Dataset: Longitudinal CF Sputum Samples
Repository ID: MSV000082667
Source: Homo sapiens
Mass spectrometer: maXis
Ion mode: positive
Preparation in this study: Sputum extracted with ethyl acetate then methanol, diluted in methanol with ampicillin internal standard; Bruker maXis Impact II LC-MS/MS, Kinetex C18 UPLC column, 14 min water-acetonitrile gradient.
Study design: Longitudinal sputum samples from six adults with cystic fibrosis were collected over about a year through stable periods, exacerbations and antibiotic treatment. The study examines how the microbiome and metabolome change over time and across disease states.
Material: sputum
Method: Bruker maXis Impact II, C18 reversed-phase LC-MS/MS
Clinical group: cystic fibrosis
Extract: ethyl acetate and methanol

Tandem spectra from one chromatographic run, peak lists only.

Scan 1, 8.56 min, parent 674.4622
Ion m/z             relative abundance
184.072             100
267.121             48
323.183             43
471.239             23
415.173             22
433.181             17
185.072             15
313.270             15
489.244             11
434.191             11
527.297             11
264.270             10
324.180             8
392.297             8

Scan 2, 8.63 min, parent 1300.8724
Ion m/z             relative abundance
770.604             100
772.616             50
771.608             46
184.073             28
768.583             19
773.626             18
774.627             13
769.586             11
775.647             6
766.569             5
767.577             4
185.075             4
788.612             4
746.595             3

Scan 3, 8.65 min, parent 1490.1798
Ion m/z             relative abundance
746.609             100
744.585             81
760.584             73
788.616             67
761.580             53
1490.192            52
720.593             52
745.586             49
184.072             45
770.601             37
747.600             36
702.540             29
734.565             28
789.618             25

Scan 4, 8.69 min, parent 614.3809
Ion m/z             relative abundance
264.269             100
138.054             98
204.086             50
520.503             42
168.064             38
366.139             36
502.494             32
521.508             25
186.077             16
265.275             13
126.057             13
282.278             11
504.503             7
139.055             7

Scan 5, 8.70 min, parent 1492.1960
Ion m/z             relative abundance
744.589             100
745.593             96
746.604             95
760.590             83
1492.192            75
1490.196            72
770.604             56
747.609             54
702.535             54
788.620             48
720.588             48
761.587             41
789.618             35
184.074             29

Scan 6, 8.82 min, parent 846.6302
Ion m/z             relative abundance
184.073             100
846.627             11
146.980             6
185.077             6
787.561             5
788.564             3
844.611             3
789.558             3
808.010             3
641.577             2

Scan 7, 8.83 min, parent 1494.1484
Ion m/z             relative abundance
746.601             100
1494.151            63
744.585             54
760.579             44
747.611             39
1492.179            32
748.611             32
720.590             30
184.072             28
761.580             27
789.616             27
770.610             25
788.620             25
772.612             22

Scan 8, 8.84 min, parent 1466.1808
Ion m/z             relative abundance
760.582             100
720.586             97
746.592             50
761.585             48
721.584             35
734.563             35
762.598             33
1466.191            32
747.596             27
184.074             26
735.570             24
744.578             21
736.576             20
1464.150            15

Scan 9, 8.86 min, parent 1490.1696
Ion m/z             relative abundance
760.584             100
761.586             58
746.599             54
734.566             35
762.590             29
788.617             27
744.584             25
184.075             22
747.608             21
720.595             19
735.568             17
605.555             16
786.603             16
789.622             13

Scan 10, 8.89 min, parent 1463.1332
Ion m/z             relative abundance
760.584             100
761.586             32
720.589             32
734.574             24
735.580             17
184.071             12
721.589             11
746.605             11
744.586             10
762.592             8
763.593             6
736.569             6
718.573             5
796.606             5

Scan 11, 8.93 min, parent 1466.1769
Ion m/z             relative abundance
760.591             100
720.595             58
761.590             48
734.563             34
721.581             23
735.564             23
762.597             22
746.594             22
1466.183            17
718.572             14
744.593             14
736.579             12
184.072             12
1464.157            11

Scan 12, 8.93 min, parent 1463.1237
Ion m/z             relative abundance
760.587             100
761.583             51
734.572             35
720.593             34
735.570             28
762.596             18
763.606             11
746.601             10
184.073             9
736.577             8
744.594             8
721.588             7
801.666             6
605.552             5
